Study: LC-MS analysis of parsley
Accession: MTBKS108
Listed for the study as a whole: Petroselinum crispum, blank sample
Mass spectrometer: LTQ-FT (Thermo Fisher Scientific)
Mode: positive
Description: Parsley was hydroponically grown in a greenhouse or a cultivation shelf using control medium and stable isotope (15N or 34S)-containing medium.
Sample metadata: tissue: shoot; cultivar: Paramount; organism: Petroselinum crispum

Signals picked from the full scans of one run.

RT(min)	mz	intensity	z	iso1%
75.08	613.7827	2.1e4	-	-
75.08	581.4816	1.9e4	-	-
75.08	552.4074	1.7e4	-	-
75.08	287.0530	1.6e4	-	-
75.11	673.1014	6.2e4	1	32
75.11	584.6627	5.0e4	2	38
75.11	593.6550	2.4e4	2	36
75.11	285.6587	1.7e4	-	-
75.11	604.2152	1.5e4	2	58
75.15	622.6347	8.2e4	2	68
75.15	743.1784	5.9e4	2	74
75.15	479.6051	4.0e4	2	53
75.15	611.1324	3.3e4	1	28
75.15	285.6533	3.0e4	-	-
75.15	649.9131	2.0e4	-	-
75.15	288.5400	1.9e4	-	-
75.15	285.6485	1.8e4	-	-
75.15	747.0858	1.8e4	-	-
75.15	465.5955	1.8e4	2	58
75.15	288.5492	1.7e4	-	-
75.15	290.0081	1.6e4	-	-
75.15	284.2313	1.5e4	-	-
75.17	600.1176	4.3e4	2	79
75.17	599.3773	4.0e4	1	31
75.17	859.2615	3.5e4	1	51
75.17	477.5956	3.1e4	2	64
75.17	764.7794	3.0e4	2	91
75.17	285.6501	2.8e4	-	-
75.17	517.7162	2.4e4	-	-
75.17	562.9495	2.3e4	-	-
75.17	614.7367	2.2e4	-	-
75.17	526.1169	2.1e4	-	-
75.17	649.9033	2.0e4	-	-
75.17	562.0705	2.0e4	-	-
75.17	612.6442	1.9e4	-	-
75.17	677.0172	1.9e4	-	-
75.17	561.1942	1.9e4	-	-
75.17	748.6397	1.6e4	-	-
75.17	290.0219	1.6e4	-	-
75.17	727.7041	1.6e4	-	-
